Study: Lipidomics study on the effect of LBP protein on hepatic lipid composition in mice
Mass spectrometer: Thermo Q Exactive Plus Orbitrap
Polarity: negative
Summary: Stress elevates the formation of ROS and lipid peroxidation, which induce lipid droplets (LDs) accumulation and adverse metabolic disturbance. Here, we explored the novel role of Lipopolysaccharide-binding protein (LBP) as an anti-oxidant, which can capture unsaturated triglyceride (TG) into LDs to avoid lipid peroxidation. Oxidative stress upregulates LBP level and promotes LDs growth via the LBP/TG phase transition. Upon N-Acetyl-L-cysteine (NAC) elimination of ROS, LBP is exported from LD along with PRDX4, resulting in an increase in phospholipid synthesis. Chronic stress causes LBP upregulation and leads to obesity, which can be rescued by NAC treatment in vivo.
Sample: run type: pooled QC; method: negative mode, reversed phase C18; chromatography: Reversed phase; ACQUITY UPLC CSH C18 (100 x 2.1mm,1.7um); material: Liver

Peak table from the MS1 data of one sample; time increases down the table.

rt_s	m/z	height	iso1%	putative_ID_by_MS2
52	617.151	2.9e6	24
52	779.203	1.9e6	28
54	701.187	6.2e6	25
54	469.018	1.2e6	-
54	607.122	1.2e6	-
55	539.135	2.0e7	22
55	628.173	1.2e7	23
55	305.916	6.6e6	-
55	790.224	3.6e6	27
55	566.154	1.7e6	-
55	465.970	1.3e6	-
55	719.197	1.3e6	-
56	377.083	7.6e7	14
56	279.037	6.3e7	9
56	549.164	2.0e7	22
56	404.102	7.9e6	10
56	711.216	7.6e6	32
56	665.211	5.4e6	25
56	228.049	4.7e6	11
56	306.056	4.1e6	-
56	303.048	1.4e6	-
56	226.994	1.4e6	-
56	609.186	1.2e6	-
56	370.972	1.2e6	-
56	330.044	1.1e6	-
57	215.031	3.6e7	6
57	466.120	3.4e7	19
57	267.071	2.8e7	10
57	368.074	2.3e7	12
57	514.281	7.6e6	34
57	357.053	5.4e6	10
57	503.158	4.4e6	22
57	256.057	4.2e6	-
57	283.066	3.0e6	-
57	245.041	2.3e6	-
57	271.002	2.1e6	-
57	258.054	1.2e6	-
57	655.191	1.1e6	-
58	243.060	3.4e7	9
58	387.112	1.3e7	16
58	341.106	8.4e6	15
58	289.066	5.7e6	13
58	455.099	3.3e6	19
58	304.069	2.7e6	-
58	493.139	2.6e6	22
58	293.047	2.2e6	-
58	633.125	1.9e6	29
58	335.058	1.2e6	-	C11H12N4NaO7-
58	298.021	1.2e6	-
58	345.095	1.1e6	-
58	286.976	1.1e6	-
59	367.102	3.1e7	15
59	366.106	8.1e6	-
59	333.092	4.2e6	-
59	279.087	2.6e6	-
59	221.065	2.5e6	-
59	498.286	1.5e6	32
59	337.092	1.5e6	-
59	298.112	1.1e6	-
60	269.086	2.2e7	11
60	431.138	4.3e6	-
60	471.073	2.6e6	-
60	307.082	2.3e6	-
60	310.112	1.5e6	-
60	277.072	1.5e6	-
60	253.049	1.2e6	18
60	312.093	1.1e6	-	C11H14N5O6-
62	225.060	1.1e6	-
68	453.283	1.7e6	27
74	265.146	1.7e6	11
75	293.174	1.2e6	17	C17H25O4-
85	619.285	4.2e6	34
93	680.314	1.5e6	34	C32H52NNaO11P-
94	612.327	1.9e7	35	LPC 22:6, C30H50NO7P [M+HCOO]-
97	524.275	3.5e7	32
97	588.327	2.7e7	34	LPC 20:4, C28H50NO7P [M+HCOO]-
97	592.262	2.2e6	28
97	656.314	1.8e6	35	C30H52NNaO11P-
100	538.311	4.5e6	30
101	500.275	5.7e7	27
102	564.327	3.2e7	30	LPC 18:2, C26H50NO7P [M+HCOO]-
102	568.262	3.4e6	29
102	450.259	3.0e6	29	LPE 16:1, C21H42NO7P [M-H]-
102	632.314	2.1e6	36	C28H52NNaO11P-
102	571.285	2.0e6	33	LPI 16:0, C25H49O12P [M-H]-
102	362.235	1.4e6	25
105	509.285	1.8e6	29
105	483.270	1.4e6	22	LPG 16:0, C22H45O9P [M-H]-
106	476.275	9.6e6	27	C23H44NO7P [M-H]-
106	388.250	1.6e6	19
106	597.301	1.2e6	31	LPI 18:1, C27H51O12P [M-H]-
109	590.343	5.4e6	33	LPC 20:3, C28H52NO7P [M+HCOO]-
119	502.291	1.1e6	-
121	676.301	2.3e6	33
124	540.327	1.3e8	29
124	608.315	8.7e6	30
124	1035.658	4.2e6	52
124	480.306	4.1e6	26
124	670.285	1.8e6	32
124	1103.644	1.4e6	63
